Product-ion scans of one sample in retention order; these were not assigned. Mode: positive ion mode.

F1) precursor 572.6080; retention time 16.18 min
ProductMz:
113.0763 152.0705 153.0718 321.9911 323.0284 364.0985 381.9661 408.7121 418.0189 420.0288 432.2232 532.0615 532.5303 534.0081
Height:
6 100 7 8 7 19 6 8 18 7 6 6 8 10

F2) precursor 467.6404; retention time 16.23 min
ProductMz:
97.0339 112.0623 152.0696 153.0502 153.0724 153.0976 178.0819 190.0882 208.1018 209.0986 221.0722 238.0909 254.1106 255.1063
Height:
11 40 100 9 12 11 11 26 43 11 8 9 96 14

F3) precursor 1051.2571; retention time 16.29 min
ProductMz:
152.0687 153.0756 163.0714 180.0728 226.1016 314.1815 327.2027 364.0974 365.0947 366.1804 386.0949 553.8124 727.1906 728.1849
Height:
86 12 6 6 5 4 5 100 9 5 9 4 17 9

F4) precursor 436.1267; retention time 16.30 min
ProductMz:
152.0722 153.0737 176.0741 178.0868 192.0658 194.0852 206.0787 222.0798 224.1010 240.0951 276.0068 288.0085 306.0193 402.0577
Height:
45 8 10 100 6 47 6 16 72 53 6 31 45 11

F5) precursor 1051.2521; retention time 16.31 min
ProductMz:
152.0695 153.0730 318.1081 364.1001 365.1012 366.0955 726.1164 727.1959 765.1282
Height:
42 7 5 100 13 6 7 21 5

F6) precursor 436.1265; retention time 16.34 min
ProductMz:
135.0379 152.0705 176.0722 178.0882 179.0894 194.0849 204.0668 222.0818 224.0997 225.0946 240.0928 303.9827 306.0179 420.0613
Height:
6 13 16 100 14 22 6 16 61 5 26 13 20 5

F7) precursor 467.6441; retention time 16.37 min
ProductMz:
112.0601 152.0690 153.0682 164.0760 178.0931 208.1046 236.0961 236.9953 254.1111 255.1025 256.0620 270.1085 330.1579 369.0322
Height:
19 42 11 10 16 16 18 9 100 16 8 8 8 15

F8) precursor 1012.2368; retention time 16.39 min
ProductMz:
152.0716 153.0721 364.0991 365.1011 386.0811 501.2708 687.0858 690.8988 731.8936
Height:
84 12 100 15 8 4 9 4 5

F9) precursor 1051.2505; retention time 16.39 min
ProductMz:
146.0669 152.0718 240.0814 364.0405 364.0979 365.1015 386.0848 438.0710 571.0341 641.2115 726.1111 727.1788 728.2080
Height:
5 54 6 4 100 16 13 4 5 5 19 14 6

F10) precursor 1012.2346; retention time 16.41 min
ProductMz:
152.0704 153.0718 364.0980 365.1053 687.0939
Height:
52 8 100 13 7

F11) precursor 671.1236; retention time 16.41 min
ProductMz:
152.0688 205.0158 235.0126 260.8693 267.0834 303.9795 304.0469 347.0556 348.0650 349.0580 457.4540 622.0900 623.0909 624.0923
Height:
22 5 10 5 7 4 9 100 13 5 4 7 9 7

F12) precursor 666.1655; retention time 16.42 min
ProductMz:
97.0380 112.0647 136.0683 147.1164 152.0640 312.1392 325.0744 347.0506 410.2508 436.6761 540.0626 587.6589 622.0883 623.1036
Height:
27 5 6 5 8 5 26 6 5 5 7 5 100 11

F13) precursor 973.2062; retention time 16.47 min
ProductMz:
97.0386 113.0421 138.9976 152.0743 213.0316 325.0746 326.0746 347.0552 364.1008 386.0823 456.2764 525.2310 542.1081 649.1458
Height:
31 11 7 33 42 100 21 9 29 8 8 8 7 20

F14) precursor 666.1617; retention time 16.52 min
ProductMz:
97.0352 110.0339 152.0690 170.0851 213.0291 227.0856 242.1014 325.0726 326.0619 347.0632 364.0882 620.0648 622.0851 623.0913
Height:
21 9 20 10 13 16 7 30 7 8 7 7 100 29

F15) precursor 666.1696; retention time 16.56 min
ProductMz:
97.0363 98.0376 136.0686 152.0734 213.0395 227.0818 325.0743 326.0732 347.0584 370.1287 372.1786 558.0822 622.0817 623.0958
Height:
36 7 7 11 18 17 30 8 16 7 7 7 100 17

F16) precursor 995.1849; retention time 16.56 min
ProductMz:
152.0705 347.0553 348.0624 349.1095 364.1027 386.1064 671.1300 672.1249
Height:
15 100 7 5 5 8 10 6

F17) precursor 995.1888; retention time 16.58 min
ProductMz:
112.0604 152.0701 293.1034 347.0589 347.1643 348.0559 348.0982 349.0587 364.0913 591.1591 671.1419 677.1597 681.6226 780.0325
Height:
7 20 6 100 9 11 14 5 6 5 8 5 6 5

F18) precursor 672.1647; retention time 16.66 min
ProductMz:
135.0418 152.0712 153.0717 235.0207 347.0608 348.0640 348.1035
Height:
6 100 6 8 59 5 14

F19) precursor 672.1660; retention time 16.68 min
ProductMz:
120.9773 152.0709 153.0723 347.0558 348.0963
Height:
6 100 11 53 9

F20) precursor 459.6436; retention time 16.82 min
ProductMz:
96.0572 112.0634 117.0458 135.0546 136.0744 138.9930 152.0698 189.1003 220.0458 259.0476 291.0497 325.0584 347.0536 348.0957
Height:
6 6 5 13 45 7 100 7 6 6 6 5 21 10

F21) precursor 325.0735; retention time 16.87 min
ProductMz:
97.0372 112.0608 113.0450 114.0463 115.0467 115.0645 125.0391 135.0404 136.0734 151.0655 179.0560 208.0354 229.9907 270.9678
Height:
100 35 36 9 8 7 6 7 29 7 10 7 7 7

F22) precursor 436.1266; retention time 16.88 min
ProductMz:
152.0195 178.0870 206.0830 207.0883 224.0969 225.1039 231.0906 237.1173 240.0975 293.9462 294.0051 303.9929 324.8688 383.0303
Height:
7 95 18 8 100 7 8 8 13 10 9 10 8 7

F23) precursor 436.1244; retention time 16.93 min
ProductMz:
152.0708 178.0905 179.0905 180.1004 180.1276 196.0773 205.1050 206.0880 224.0988 295.1331 296.8699 306.0171 306.0422 306.3029
Height:
6 100 7 9 7 9 10 15 85 9 7 11 8 7

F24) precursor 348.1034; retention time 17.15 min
ProductMz:
109.0598 123.0879 126.0184 135.0431 136.0379 136.0741 137.0738 152.0389 152.0695 153.0570 156.0357 174.0119 192.9145 222.0247
Height:
9 5 6 22 5 16 5 7 100 9 6 5 5 5

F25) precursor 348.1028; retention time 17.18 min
ProductMz:
110.0532 135.0395 136.0419 136.0703 152.0698 152.1227 153.0548 154.0620 190.1111 198.9167 267.0882 268.0385 270.9709 271.0345
Height:
6 12 6 21 100 5 15 10 6 6 5 6 6 5

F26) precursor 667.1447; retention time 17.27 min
ProductMz:
152.0708 177.0151 310.9485 435.8020 462.8379 474.9966 478.0432 502.1029 540.0674 558.0467 622.0844 623.0966 624.0955 641.9235
Height:
8 6 5 6 6 5 12 5 12 6 100 17 6 8

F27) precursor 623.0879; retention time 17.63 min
ProductMz:
289.9697 331.9829 351.9917 394.0072 414.0126 416.0103 456.0268 458.0251 476.0360 478.0322 540.0546 541.0568 558.0665 623.0883
Height:
7 11 10 22 15 14 21 7 23 35 92 13 32 100

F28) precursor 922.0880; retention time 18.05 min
ProductMz:
260.0544 262.9200 523.0077 544.0132 580.9871 607.7343 611.1512 790.0578 922.0934
Height:
6 6 5 7 5 6 6 5 100

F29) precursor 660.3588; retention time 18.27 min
ProductMz:
131.0922 136.0751 145.0728 195.0957 218.1344 275.1547 375.1548 492.2573 496.7611 506.2880 573.2963 595.3133 651.8511 660.3555
Height:
19 8 15 8 31 9 14 8 13 8 8 15 9 100

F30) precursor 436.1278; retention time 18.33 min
ProductMz:
97.0356 112.0598 137.0842 152.0701 153.0509 178.0884 179.0914 206.0839 224.0977 225.1018 257.1251
Height:
6 4 10 7 5 100 10 12 99 17 6

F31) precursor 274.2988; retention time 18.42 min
ProductMz:
106.0952 112.0892 121.0795 138.1435 195.1188 212.2543 221.1332 228.2492 230.2713 239.1419 247.2033 256.2868 257.2881 274.2993
Height:
4 2 2 1 2 2 1 1 3 1 1 21 1 100

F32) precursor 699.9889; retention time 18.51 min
ProductMz:
184.1840 201.1428 205.1378 212.1835 213.1849 341.2388 342.2454 355.2641 426.3319 454.3354 455.3484 567.4273 568.4277 695.4990
Height:
21 9 22 77 30 100 32 12 8 60 10 38 16 9

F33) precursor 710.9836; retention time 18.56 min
ProductMz:
184.1856 205.1351 206.1357 212.1849 213.1816 252.0953 270.1088 341.2399 342.2429 428.2923 454.3346 455.3407 567.4324 695.5025
Height:
38 33 13 79 16 12 16 100 21 11 45 16 15 11

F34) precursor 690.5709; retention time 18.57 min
ProductMz:
109.1114 152.0695 178.0889 212.1901 231.1236 237.2425 239.2562 254.1113 280.2898 313.3033 341.2391 549.5388 550.5371 551.5486
Height:
11 7 8 9 8 8 17 10 12 9 7 100 46 11

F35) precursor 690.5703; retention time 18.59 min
ProductMz:
135.1276 152.0681 174.0512 187.1174 237.2385 254.1160 282.2076 282.3010 311.2877 341.2381 549.5373 550.5385 551.5508 622.0860
Height:
5 11 5 5 8 8 6 6 5 9 100 35 11 6

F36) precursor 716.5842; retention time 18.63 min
ProductMz:
111.0908 164.9393 184.1875 205.1467 212.1845 243.1586 341.2360 454.3439 575.4753 575.5560 576.5021 576.5692 577.5812 609.7339
Height:
14 12 18 11 46 12 20 14 10 100 12 42 9 10

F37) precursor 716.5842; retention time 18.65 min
ProductMz:
133.0742 184.1834 205.1355 213.1838 312.1791 341.2368 342.2458 398.2381 454.3289 482.3419 567.4240 575.5555 576.5533 577.5604
Height:
11 12 16 11 10 34 13 11 25 10 10 100 16 10

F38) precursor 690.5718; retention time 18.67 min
ProductMz:
109.1106 121.1153 237.2440 239.2619 313.3072 549.5380 550.5433 551.5473
Height:
6 4 4 7 6 100 31 14

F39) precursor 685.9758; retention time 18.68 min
ProductMz:
152.0714 156.1508 187.1286 205.1408 313.2045 426.2975 515.2314 539.3875 549.5417 653.2813 682.3248 682.8193 683.3176 683.8085
Height:
8 12 9 10 26 16 14 14 100 9 15 10 26 18

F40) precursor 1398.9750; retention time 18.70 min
ProductMz:
454.3308 567.4243 568.4291 695.4966 863.6086 864.6062 994.7145 995.7107 1176.8403 1177.8357 1194.8284 1293.9219 1294.9240 1295.9139
Height:
58 100 30 36 66 30 72 48 56 41 30 87 80 29

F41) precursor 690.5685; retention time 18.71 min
ProductMz:
109.1110 135.1276 155.0231 237.2438 238.2419 239.2588 280.2874 311.2888 313.2975 549.5361 550.5409 551.5537
Height:
4 5 5 10 4 5 7 7 7 100 47 17

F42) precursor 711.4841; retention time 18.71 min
ProductMz:
184.1858 205.1363 212.1833 213.1839 270.1016 341.2370 342.2430 454.3329 472.2929 482.3460 497.3098 567.4325 568.4385 571.5159
Height:
25 24 57 17 10 100 23 39 11 14 11 25 9 10

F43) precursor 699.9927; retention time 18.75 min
ProductMz:
184.1858 201.1405 205.1365 212.1835 213.1863 315.1949 341.2386 342.2421 426.3380 454.3319 455.3383 567.4282 568.4323 610.4149
Height:
38 9 42 74 18 10 100 23 10 84 18 40 20 12

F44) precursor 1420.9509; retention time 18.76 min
ProductMz:
713.4519 882.5706 883.5657 994.7295 1012.6699 1178.8300 1194.7955 1293.9272 1294.9344 1311.8673 1312.8782 1313.8656 1314.8771 1420.9631
Height:
8 7 9 8 9 7 15 17 8 11 13 9 8 100

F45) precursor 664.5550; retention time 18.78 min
ProductMz:
98.0415 136.0772 174.0515 211.2245 211.2525 217.1176 239.2593 321.1056 331.0594 523.5226 524.5190 525.5439 622.0794 644.2485
Height:
9 11 9 12 8 8 12 9 13 100 39 9 25 8

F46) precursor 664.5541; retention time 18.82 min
ProductMz:
95.0918 208.0775 211.2204 231.1620 239.2635 243.1568 254.2704 361.2148 423.1571 505.2528 523.5199 524.5225 556.1638 622.0967
Height:
6 6 7 7 9 5 13 5 6 6 100 26 6 9

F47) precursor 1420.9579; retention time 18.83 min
ProductMz:
567.4175 881.5634 882.5676 899.6060 1013.6692 1194.7852 1195.7931 1293.9349 1294.9160 1295.9365 1311.8621 1311.9451 1312.8823 1420.9481
Height:
12 17 12 9 15 14 9 8 19 11 12 8 12 100

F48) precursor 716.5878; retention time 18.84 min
ProductMz:
121.1170 184.1810 187.1200 212.1814 281.2998 308.3199 311.2896 341.2372 572.5212 575.5580 576.5605 577.5710 578.5827 714.3578
Height:
5 4 5 11 5 6 4 17 4 100 53 18 10 5

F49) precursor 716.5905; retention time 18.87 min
ProductMz:
109.1120 137.1434 165.1795 212.1853 237.2444 238.2459 265.2744 280.2893 339.3153 341.2391 575.5574 576.5646 577.5703 578.5801
Height:
4 5 6 7 10 5 10 5 5 13 100 40 18 6

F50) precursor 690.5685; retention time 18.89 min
ProductMz:
237.2405 239.2578 280.2903 313.3022 549.5373 550.5404 551.5464
Height:
10 5 5 4 100 33 10

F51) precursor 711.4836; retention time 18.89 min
ProductMz:
164.0250 184.1865 205.1364 212.1823 270.1111 341.2339 342.2414 426.3316 454.3282 455.3333 472.2892 567.4258 585.3789 669.5084
Height:
25 23 48 92 14 100 38 15 51 15 24 15 15 14

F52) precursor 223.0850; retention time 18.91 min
ProductMz:
105.0780 107.0942 125.0304 129.1146 143.0475 148.0851 155.9971 173.0121 184.1011 191.0156 207.0526 208.0519 209.0271 210.0400
Height:
36 28 35 35 26 21 26 21 21 79 37 21 100 45

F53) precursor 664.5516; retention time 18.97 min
ProductMz:
135.0916 211.2300 217.1136 227.0932 239.2631 254.2712 285.2631 286.2681 314.3015 349.2320 523.5205 524.5197 525.5258 622.0759
Height:
5 14 5 5 5 5 5 5 5 5 100 34 11 8

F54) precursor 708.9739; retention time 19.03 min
ProductMz:
164.0220 184.1838 185.1828 205.1356 212.1840 341.2389 342.2410 454.3307 472.2887 564.5665 567.4310 571.5216 585.3782 669.5092
Height:
37 27 14 52 60 100 24 59 20 17 35 14 14 14

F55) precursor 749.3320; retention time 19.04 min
ProductMz:
125.0357 309.2021 348.2829 354.1814 369.2544 458.1129 567.4227 603.5671 605.5886 659.3328 660.3214 704.3062 709.5182 749.3319
Height:
7 5 6 5 5 5 5 7 9 10 6 8 6 100

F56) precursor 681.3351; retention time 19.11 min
ProductMz:
135.1289 173.0980 209.0944 306.1530 328.1785 402.1557 437.2361 478.1962 545.3387 591.3319 592.3233 635.3256 636.3192 681.3326
Height:
2 4 3 2 2 3 3 2 3 19 6 10 3 100

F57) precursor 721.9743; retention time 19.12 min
ProductMz:
184.1873 205.1370 212.1911 215.2092 221.1326 341.2462 454.3236 552.3701 577.5710 578.5660 579.5529 579.5927 650.3831 721.9745
Height:
12 9 12 9 9 17 15 13 85 55 10 15 9 100

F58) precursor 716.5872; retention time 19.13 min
ProductMz:
149.1433 212.1841 237.2389 280.2912 311.2907 339.3140 575.5562 576.5589 577.5656 578.5782
Height:
4 5 4 6 4 4 100 43 18 4

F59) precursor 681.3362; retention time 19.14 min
ProductMz:
197.0988 209.1023 436.1577 530.2353 535.7299 537.5259 589.3355 591.3350 592.3412 635.3370 678.3698 679.3016 679.5347 681.3424
Height:
8 10 8 7 6 7 7 8 13 15 8 8 7 100

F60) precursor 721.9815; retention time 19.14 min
ProductMz:
184.1896 212.1779 265.2792 335.2477 336.0171 341.2343 377.1238 454.3217 577.5679 578.5714 579.5708 655.9641 713.4752 721.9762
Height:
11 13 14 12 10 11 9 11 70 56 17 9 10 100

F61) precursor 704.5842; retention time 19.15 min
ProductMz:
102.0635 151.1648 205.1382 212.1831 213.1882 239.2595 341.2375 342.2475 454.3342 455.3278 563.4894 563.5582 564.5690 565.5665
Height:
14 12 13 44 20 9 37 18 25 11 10 100 24 16

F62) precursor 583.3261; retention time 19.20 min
ProductMz:
131.0832 209.1305 224.1645 256.9834 259.1743 270.0708 275.1621 277.2137 302.1611 306.2047 389.2225 558.0765 581.4009 583.3312
Height:
6 7 7 6 6 6 6 6 7 6 6 14 7 100

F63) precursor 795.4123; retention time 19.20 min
ProductMz:
173.0585 173.1128 177.1085 275.0141 287.1815 385.2693 402.2550 589.4048 660.3975 705.4169 706.4128 733.4812 749.4023 795.4125
Height:
3 3 3 3 4 3 3 3 3 6 3 3 5 100

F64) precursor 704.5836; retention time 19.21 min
ProductMz:
95.0949 109.1118 205.1320 212.1855 213.1836 239.2609 294.3193 313.3003 341.2365 454.3307 563.5515 564.5587 565.5587 567.4290
Height:
7 8 10 13 7 11 7 11 20 11 100 42 8 10

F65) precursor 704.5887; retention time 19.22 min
ProductMz:
184.1891 185.1931 205.1367 212.1810 213.1894 216.1150 239.2616 282.3034 325.3099 341.2382 342.2384 563.5538 564.5474 565.5574
Height:
12 8 8 12 7 6 6 6 7 11 6 100 25 13

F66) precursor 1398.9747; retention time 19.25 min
ProductMz:
567.4274 695.4953 782.5394 863.5992 864.6028 881.6147 994.7045 995.7244 1176.8243 1177.8398 1194.8372 1293.9214 1294.9216 1295.9172
Height:
76 33 28 75 27 45 56 34 57 45 26 100 63 40

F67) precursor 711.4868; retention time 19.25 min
ProductMz:
164.0235 205.1359 212.1856 215.1576 341.2381 342.2548 454.3318 549.5352 550.5387 567.4297 571.5229 575.5526 669.5032 670.5083
Height:
100 48 58 21 52 20 50 47 27 22 57 18 70 27

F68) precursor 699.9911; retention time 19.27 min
ProductMz:
184.1851 205.1364 212.1827 300.2222 341.2369 342.2458 369.2482 454.3329 455.3393 563.5589 567.4258 568.4294 697.4043 698.4033
Height:
20 26 80 12 100 24 14 56 11 17 38 13 52 27

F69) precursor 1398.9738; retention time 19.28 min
ProductMz:
454.3302 567.4286 695.5002 863.5996 864.6000 882.6144 994.7087 995.7120 1176.8264 1177.8298 1194.8369 1293.9180 1294.9279 1295.9281
Height:
37 62 42 67 27 31 53 40 71 44 31 100 66 24

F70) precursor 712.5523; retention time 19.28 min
ProductMz:
95.0947 120.9788 164.0219 184.1852 212.1846 237.2399 454.3257 549.5424 550.5501 571.5187 572.5281 575.5594 669.5092 712.5522
Height:
11 12 38 17 29 15 13 42 13 17 13 100 12 21

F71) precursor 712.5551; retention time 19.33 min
ProductMz:
120.9774 135.1291 164.0228 212.1828 265.2817 341.2375 549.5393 550.5424 571.5198 575.5549 576.5685 669.5080 670.5038 712.5541
Height:
19 13 28 14 9 16 22 11 27 100 12 10 11 23

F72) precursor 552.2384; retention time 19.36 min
ProductMz:
148.0616 231.0566 232.0550 233.0534 279.9597 281.9644 283.9739 285.9715 297.9760 299.9677 508.2349 550.2461 550.6761 552.2391
Height:
20 20 10 33 19 44 28 12 12 22 10 14 100 49

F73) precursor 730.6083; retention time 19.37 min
ProductMz:
107.0954 115.0829 123.0529 184.0905 262.0729 294.3118 325.3093 564.5533 564.5831 589.5729 590.5801 591.5884 592.5863 678.9874
Height:
8 9 7 7 6 6 7 6 7 100 40 10 10 6

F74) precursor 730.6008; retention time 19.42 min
ProductMz:
149.1487 165.1763 234.2222 251.2557 294.3061 308.3256 321.1708 339.3166 363.2213 589.5731 590.5777 591.5853 592.5957 727.5009
Height:
7 8 8 9 8 10 8 10 9 100 57 32 12 9

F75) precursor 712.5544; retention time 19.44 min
ProductMz:
120.9748 135.1260 164.0226 205.1336 212.1890 341.2405 454.3359 549.5394 550.5402 571.5145 572.5319 575.5545 669.5065 712.5563
Height:
28 18 73 14 18 16 14 33 13 26 14 100 15 30

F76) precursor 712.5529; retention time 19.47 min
ProductMz:
120.9759 164.0213 212.1808 433.2714 455.3353 549.5373 550.5455 571.5151 572.5185 573.5211 575.5549 669.5107 670.5163 712.5630
Height:
20 37 16 11 8 46 20 25 15 11 100 20 12 25

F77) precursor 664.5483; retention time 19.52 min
ProductMz:
95.0962 136.0721 211.2235 239.2604 254.2705 285.2569 311.3234 333.2462 366.1552 521.5075 523.5202 524.5261 525.5332 622.0853
Height:
18 10 7 11 12 8 8 8 7 10 100 34 13 10

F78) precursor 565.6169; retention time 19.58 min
ProductMz:
109.1095 211.1433 237.0904 281.3288 282.3038 283.3105 299.3336 300.3145 309.3606 310.3381 311.3486 312.9725 327.3619 563.4604
Height:
7 8 9 10 82 17 41 7 21 100 22 8 17 10

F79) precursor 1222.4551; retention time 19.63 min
ProductMz:
297.1095 299.0867 355.1023 356.1044 357.0964 359.0621 360.0648 371.1339 372.1385 373.1198 429.1277 430.1303 431.1231 445.1617
Height:
24 31 99 30 20 38 17 100 25 25 66 26 16 39

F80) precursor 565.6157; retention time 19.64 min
ProductMz:
163.0869 223.1182 281.3185 282.3047 283.3037 299.3308 303.0351 309.3296 309.3559 310.3387 311.3451 313.9669 327.3712 565.6213
Height:
7 7 8 100 13 7 8 9 10 83 16 9 23 15

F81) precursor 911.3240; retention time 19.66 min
ProductMz:
123.0563 125.0319 147.1140 185.1305 257.2005 267.1617 269.2088 554.0584 555.0552 575.5605 734.5298 909.4856 909.7263 909.7908
Height:
6 11 9 6 6 7 6 100 19 6 7 8 6 8

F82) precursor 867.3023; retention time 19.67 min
ProductMz:
103.0837 133.0942 147.1170 220.9355 247.1151 275.1321 299.0908 554.0591 555.0585 556.0797 686.1471 686.2022 734.5476 867.2936
Height:
7 4 14 5 5 5 4 100 7 6 7 6 6 10

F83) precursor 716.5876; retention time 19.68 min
ProductMz:
109.1104 164.0215 237.2399 265.2741 280.2854 311.2826 551.5415 571.5220 572.5315 575.5557 576.5567 577.5686 578.5634 713.5414
Height:
9 4 5 8 5 6 5 4 8 100 47 33 13 7

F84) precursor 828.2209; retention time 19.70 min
ProductMz:
111.0544 141.0594 183.1112 205.1132 330.2211 354.3449 355.1743 371.1946 448.3138 554.0848 586.3614 678.2486 825.6313 828.2270
Height:
13 7 11 8 18 7 8 8 7 12 8 7 8 100

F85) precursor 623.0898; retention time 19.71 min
ProductMz:
289.9676 331.9846 351.9886 353.9871 394.0064 414.0106 416.0093 456.0302 476.0342 478.0332 540.0535 541.0598 558.0688 623.0888
Height:
6 16 9 6 21 12 15 13 25 45 96 13 33 100

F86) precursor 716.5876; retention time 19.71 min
ProductMz:
109.1103 137.1384 164.0220 280.2888 311.2931 550.5453 550.5803 551.5555 572.5334 575.5582 576.5582 577.5681 578.5822 714.5622
Height:
10 6 14 6 6 7 6 4 8 100 33 28 10 5

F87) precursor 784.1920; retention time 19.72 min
ProductMz:
126.0751 152.1148 184.0897 185.0951 195.1076 235.1419 286.1920 301.1395 411.2679 431.9937 509.2438 555.0560 736.8560 784.1965
Height:
6 6 7 10 5 7 12 6 6 6 6 7 7 100

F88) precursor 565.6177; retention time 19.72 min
ProductMz:
195.1214 282.3044 283.3059 299.3338 300.3387 309.3592 310.3375 311.3431 311.9653 315.9733 323.9477 327.3711 498.8416 563.3873
Height:
7 81 8 13 9 9 100 37 7 7 8 26 7 8

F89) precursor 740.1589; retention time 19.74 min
ProductMz:
109.1141 125.0698 164.0220 185.0937 202.0970 242.1585 575.5564 576.5495 577.5690 597.5447 603.5894 736.5074 738.5784 740.1644
Height:
10 10 16 19 9 37 7 9 9 13 20 11 11 100

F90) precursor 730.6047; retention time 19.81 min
ProductMz:
137.0704 220.0814 259.1529 393.3463 427.2120 538.8539 564.5565 574.2119 589.5710 590.5743 591.5905 670.4915 717.9622 727.5776
Height:
13 10 9 8 8 11 15 9 100 52 25 10 9 10

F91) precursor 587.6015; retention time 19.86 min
ProductMz:
123.1263 245.1015 259.1146 271.2333 292.0207 329.1613 434.0395 441.2574 453.1349 471.2566 476.0307 558.0781 585.3116 587.6061
Height:
9 8 9 9 8 8 8 7 8 8 8 13 14 100

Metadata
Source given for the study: Colostethus panamansis
Instrument: maXis
Study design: Bacterial isolates cultured from the skin of Panamanian rocket frogs were extracted and profiled by LC-MS/MS to map metabolites onto a 3D frog model. Isolates come from dorsal and ventral body regions of four frogs. Controls include an R2A medium blank and pure compounds.
This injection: medium: R2A broth; setting: ventral skin; extract: ethyl acetate
Title: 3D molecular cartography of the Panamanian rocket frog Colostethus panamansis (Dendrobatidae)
